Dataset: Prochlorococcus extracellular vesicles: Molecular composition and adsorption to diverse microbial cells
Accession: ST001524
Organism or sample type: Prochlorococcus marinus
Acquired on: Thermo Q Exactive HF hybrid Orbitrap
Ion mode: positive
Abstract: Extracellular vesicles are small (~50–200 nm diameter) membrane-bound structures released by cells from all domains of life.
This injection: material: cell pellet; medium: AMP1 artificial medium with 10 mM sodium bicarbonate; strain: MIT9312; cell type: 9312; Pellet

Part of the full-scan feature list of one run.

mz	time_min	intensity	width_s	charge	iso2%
197.103	0.11	8.7e5	4	-	-
167.093	0.11	8.5e5	4	-	-
149.082	0.11	8.2e5	4	-	-
100.076	0.11	7.4e5	9	-	-
111.092	0.12	6.2e6	5	-	-
101.071	0.12	3.1e6	10	1	-
90.092	0.12	2.4e6	7	-	-
88.076	0.12	1.6e6	151	1	-
113.071	0.12	1.3e6	15	-	-
99.056	0.12	1.2e6	100	1	-
125.071	0.12	1.1e6	18	1	-
129.102	0.12	7.2e5	6	-	-
115.087	0.12	6.9e5	14	-	-
87.092	0.14	8.8e6	7	-	-
113.108	0.14	1.3e6	7	-	-
127.087	0.14	1.1e6	37	-	-
136.062	0.14	9.5e5	37	-	-
103.087	0.14	7.6e5	21	-	-
126.103	0.15	3.9e6	8	1	-
94.066	0.24	7.2e5	28	-	-
102.128	0.37	1.6e6	92	1	-
98.072	1.15	5.2e6	147	-	-
110.072	1.15	1.8e6	97	1	-
234.077	1.29	1.6e6	95	-	-
312.041	1.68	9.7e5	87	-	-
265.003	1.70	1.7e6	104	-	-
250.988	1.71	3.7e6	108	1	-
239.139	1.71	8.3e5	11	-	-
292.014	1.71	8.3e5	19	-	-
190.107	1.71	7.7e5	11	1	-
810.539	1.73	5.3e6	6	1	-
808.524	1.73	4.5e6	6	1	-
812.555	1.73	3.7e6	6	1	14
736.512	1.73	1.2e6	6	1	13
547.472	1.73	1.0e6	5	1	-
787.463	1.73	6.5e5	7	1	-
784.523	1.74	2.2e7	6	1	14
782.508	1.74	1.7e7	6	1	-
780.492	1.74	1.6e7	6	1	-
205.079	1.74	4.6e6	6	1	5
756.493	1.74	2.7e6	6	1	12
182.140	1.74	1.1e6	18	1	-
789.479	1.74	9.5e5	7	1	13
806.508	1.74	7.7e5	6	1	-
778.477	1.76	1.0e6	6	1	-
647.459	1.85	1.4e7	6	1	11
803.560	1.85	2.6e6	8	1	14
724.506	1.85	2.2e6	6	1	13
809.484	1.85	1.9e6	6	1	16
591.260	1.85	1.3e6	7	1	9
680.480	1.87	4.2e6	7	1	11
663.453	1.87	3.8e6	7	1	13
536.438	1.87	3.5e6	8	1	10
721.507	1.87	2.0e6	8	1	-
891.527	1.87	1.7e6	8	1	33
735.523	1.87	1.1e6	9	-	-
869.557	1.88	7.4e6	8	1	19
452.337	1.88	8.3e5	6	1	-
416.228	1.88	7.3e5	7	1	-
391.284	1.90	4.4e6	6	1	-
531.391	1.90	7.8e5	7	1	-
149.023	1.90	7.7e5	6	1	-
133.076	1.92	2.4e6	8	1	-
413.266	1.92	6.5e5	7	1	-
589.245	1.95	1.0e6	11	1	-
243.183	2.03	9.5e5	6	2	-
316.212	2.04	1.6e7	7	1	2
214.090	2.04	1.5e6	11	1	-
210.087	2.07	2.9e6	7	1	-
207.159	2.12	2.3e6	6	1	3
229.141	2.12	1.8e6	6	1	-
224.186	2.12	8.0e5	7	1	-
346.222	2.14	4.1e6	6	1	2
173.107	2.23	1.4e6	9	1	-
171.149	2.23	9.6e5	14	1	-
205.079	2.26	1.2e8	8	1	5
172.133	2.26	1.0e6	12	1	-
206.078	2.26	8.3e5	7	-	-
216.196	2.28	4.1e7	7	1	1
164.040	2.28	8.3e6	8	1	4
116.107	2.28	8.2e5	9	-	-
343.127	2.34	3.2e6	8	1	4
476.307	2.34	1.2e6	7	1	-
215.125	2.34	6.8e5	8	-	-
432.281	2.37	3.7e6	6	1	4
249.069	2.37	6.6e5	7	-	-
128.954	2.39	4.5e6	34	-	-
393.209	2.39	1.2e6	7	1	-
144.927	2.39	8.7e5	26	-	-
353.936	2.39	8.0e5	25	-	-
437.236	2.39	7.9e5	6	1	-
243.207	2.39	7.2e5	148	1	-
388.254	2.40	6.0e6	6	1	3
272.186	2.40	1.5e6	9	1	-
253.165	2.42	6.9e5	6	-	-
179.064	2.44	3.4e7	9	1	5
248.222	2.44	1.7e6	8	1	-
275.146	2.44	6.4e5	7	-	-
344.228	2.45	1.0e7	7	1	3
349.183	2.45	2.8e6	6	1	-
